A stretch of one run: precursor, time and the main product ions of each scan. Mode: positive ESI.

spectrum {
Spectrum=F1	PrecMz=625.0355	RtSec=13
1. 289.940	3
2. 331.952	4
3. 393.972	4
4. 413.977	3
5. 415.972	4
6. 455.987	3
7. 475.994	5
8. 477.990	7
9. 540.006	16
10. 541.008	4
11. 558.016	6
12. 559.020	3
13. 622.029	100
14. 623.030	37
}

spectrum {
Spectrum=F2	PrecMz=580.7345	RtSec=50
1. 152.046	100
2. 170.057	56
3. 180.065	15
4. 195.077	13
5. 198.076	15
6. 213.125	21
7. 225.122	14
8. 295.098	14
9. 305.131	37
10. 321.097	26
11. 322.104	13
12. 323.158	13
13. 409.190	13
14. 578.239	19
}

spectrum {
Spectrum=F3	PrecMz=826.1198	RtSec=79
1. 146.057	7
2. 172.090	6
3. 186.077	5
4. 188.071	37
5. 189.075	9
6. 204.087	6
7. 205.097	20
8. 206.094	6
9. 381.958	5
10. 463.002	6
11. 583.115	5
12. 621.270	5
13. 622.029	100
14. 623.030	17
}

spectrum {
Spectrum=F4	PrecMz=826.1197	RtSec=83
1. 146.063	9
2. 188.071	53
3. 189.079	9
4. 194.100	5
5. 205.096	12
6. 260.005	6
7. 438.121	5
8. 478.029	5
9. 532.232	5
10. 540.008	9
11. 622.027	100
12. 623.033	13
13. 624.040	5
14. 734.884	5
}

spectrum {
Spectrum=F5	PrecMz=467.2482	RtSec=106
1. 130.085	7
2. 155.119	8
3. 159.113	7
4. 191.118	9
5. 252.170	9
6. 296.157	14
7. 318.217	14
8. 362.206	27
9. 363.209	8
10. 380.217	8
11. 423.255	8
12. 425.240	18
13. 465.190	8
14. 467.249	100
}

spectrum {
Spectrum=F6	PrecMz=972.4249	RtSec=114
1. 168.068	18
2. 186.079	16
3. 196.096	20
4. 240.087	41
5. 281.110	19
6. 299.122	42
7. 317.135	49
8. 375.212	98
9. 376.216	27
10. 458.207	16
11. 487.203	100
12. 488.208	25
13. 607.308	37
14. 923.437	22
}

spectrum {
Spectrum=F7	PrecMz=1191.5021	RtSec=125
1. 337.252	11
2. 462.267	100
3. 463.271	35
4. 464.266	9
5. 480.276	65
6. 481.279	17
7. 482.277	7
8. 498.287	50
9. 499.290	16
10. 516.297	12
11. 1013.577	10
12. 1031.588	12
13. 1032.590	7
14. 1111.539	7
}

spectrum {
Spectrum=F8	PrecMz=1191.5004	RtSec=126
1. 337.252	13
2. 462.267	100
3. 463.269	28
4. 464.264	7
5. 480.276	69
6. 481.281	19
7. 498.288	51
8. 499.290	19
9. 500.288	8
10. 516.295	13
11. 1013.576	10
12. 1014.577	7
13. 1031.590	10
14. 1111.539	7
}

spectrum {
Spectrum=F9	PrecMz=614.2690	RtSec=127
1. 126.021	10
2. 199.148	7
3. 208.066	9
4. 209.133	7
5. 227.143	10
6. 227.179	6
7. 319.241	16
8. 337.252	43
9. 338.254	13
10. 462.266	100
11. 463.270	30
12. 464.265	9
13. 480.277	20
14. 481.281	5
}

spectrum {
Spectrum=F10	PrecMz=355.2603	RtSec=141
1. 105.071	68
2. 110.070	80
3. 119.086	51
4. 145.097	84
5. 159.118	67
6. 161.095	65
7. 169.106	52
8. 171.117	52
9. 173.130	56
10. 185.131	96
11. 201.163	52
12. 202.218	90
13. 217.160	100
14. 355.262	78
}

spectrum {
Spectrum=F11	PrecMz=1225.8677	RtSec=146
1. 337.252	7
2. 338.257	3
3. 343.264	2
4. 355.263	74
5. 356.267	22
6. 357.269	2
7. 373.273	100
8. 374.276	26
9. 375.278	4
10. 391.283	16
11. 392.286	5
12. 409.293	2
13. 817.581	5
14. 818.579	3
}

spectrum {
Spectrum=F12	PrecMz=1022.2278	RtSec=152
1. 159.116	5
2. 337.250	6
3. 343.267	4
4. 345.278	4
5. 355.262	53
6. 356.265	16
7. 357.272	3
8. 373.273	100
9. 374.276	28
10. 375.276	9
11. 391.283	49
12. 392.287	11
13. 817.578	5
14. 818.588	3
}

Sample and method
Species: Mus musculus
MS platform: impact
Material: feces
Genotype: ApoE knockout
Dataset: ApoE-Knockout Mice Hypoxia Antibiotics
Tags: Fecal, Mouse, Hypoxia
